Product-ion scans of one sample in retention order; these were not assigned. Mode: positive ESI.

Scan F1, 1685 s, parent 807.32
256.03 2
534.52 3
540.63 7
542.95 7
563.72 9
667.27 4
738.37 2
748.47 5
787.43 3
788.33 8
807.29 100

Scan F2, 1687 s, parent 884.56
322.57 24
348.34 16
420.61 60
421.50 67
468.06 92
479.65 100
493.63 28
496.38 12
627.53 73
648.49 29
653.30 14
655.35 7
678.71 6
692.85 17
717.93 13
730.40 26
747.72 58
755.64 11
759.04 39
815.71 60
824.27 68
831.87 11
838.18 98
839.50 19
877.42 9
884.55 50

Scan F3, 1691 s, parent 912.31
256.65 47
480.88 31
544.07 9
548.99 20
557.96 28
604.02 18
632.14 7
687.27 11
708.65 4
736.95 11
753.92 27
770.18 29
775.40 25
801.34 25
806.43 53
807.04 12
826.65 12
843.36 10
853.10 30
854.35 23
861.86 11
865.49 30
876.41 9
912.34 100

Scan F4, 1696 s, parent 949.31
312.87 3
329.32 7
357.20 8
399.14 4
447.19 17
462.75 7
472.42 3
532.27 2
601.82 4
641.21 6
677.82 4
729.66 2
754.39 3
762.83 2
783.68 14
789.22 8
812.26 3
821.53 6
828.94 5
859.06 6
860.51 4
903.02 100
903.98 23
913.08 8
927.42 6
930.49 2
948.94 23
949.55 9

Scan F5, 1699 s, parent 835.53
282.08 11
319.84 6
321.22 20
355.91 34
356.85 4
392.23 7
458.18 3
562.66 3
566.05 11
659.82 8
667.14 10
695.36 10
698.90 9
717.76 22
728.68 10
731.02 15
735.38 7
738.40 39
753.18 11
760.73 16
772.15 12
774.46 16
775.21 36
776.94 12
791.25 3
817.42 6
818.16 5
835.25 100

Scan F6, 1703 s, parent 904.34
308.78 3
312.75 4
337.67 3
356.92 3
398.73 4
408.75 5
424.45 4
456.64 3
462.69 2
489.02 7
503.19 3
539.17 6
542.75 4
681.90 3
683.09 4
763.25 6
771.05 7
815.42 3
835.28 5
839.50 5
841.24 3
845.23 6
857.16 10
859.01 100
867.02 6
869.91 4
875.78 5
904.62 15

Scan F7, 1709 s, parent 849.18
258.53 6
281.23 10
332.42 8
406.80 6
497.30 3
517.28 6
556.79 5
558.13 3
605.80 3
633.86 12
635.12 25
671.89 27
674.20 19
678.55 3
712.10 4
746.99 10
765.59 18
789.32 4
798.87 5
803.34 5
809.49 13
810.38 100
811.29 39
812.47 18
831.13 13
849.27 23

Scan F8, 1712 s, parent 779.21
384.44 37
386.21 13
468.99 9
584.72 4
610.47 19
642.72 5
682.47 9
710.99 13
761.02 45
779.41 100

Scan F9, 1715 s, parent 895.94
356.28 44
513.73 47
520.21 22
530.21 55
566.76 18
594.36 66
637.97 9
665.90 29
682.39 49
696.44 14
779.79 64
817.61 22
847.29 12
878.33 11
888.67 12
893.98 38
896.19 100

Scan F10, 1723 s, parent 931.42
306.07 80
333.19 23
352.98 25
364.76 100
416.36 41
469.82 52
551.33 25
554.26 52
602.93 28
604.12 48
652.22 79
658.44 24
709.61 20
774.31 24
794.61 29
804.86 78
816.77 15
837.35 15
846.49 17
856.56 58
895.06 29
919.10 30
922.17 55

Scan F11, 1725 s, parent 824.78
287.85 14
362.96 11
470.15 13
514.39 48
528.65 24
573.56 40
610.79 16
614.20 14
620.83 20
669.68 8
687.82 44
688.70 38
745.46 5
756.19 88
764.34 19
776.07 5
781.42 8
802.84 37
824.59 100

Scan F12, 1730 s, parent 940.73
385.08 15
464.19 5
492.90 23
508.83 23
535.68 11
617.88 14
629.43 24
638.97 9
667.51 9
673.99 36
679.16 28
743.60 7
748.48 11
764.28 13
778.81 24
813.64 15
832.23 36
843.20 6
861.50 4
871.56 17
877.64 41
895.06 16
909.63 9
912.29 7
917.29 25
924.47 14
930.80 49
940.60 100

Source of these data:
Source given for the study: six distinct collections of cyanobacteria
Acquired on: LCQ Classic
Preparation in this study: Cyanobacterial extracts fractionated into nine fractions by polarity; LC-MS/MS on an LCQ Classic.
Sample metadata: fraction: I
Project: Molecular networking as a dereplication strategy-Figure 3
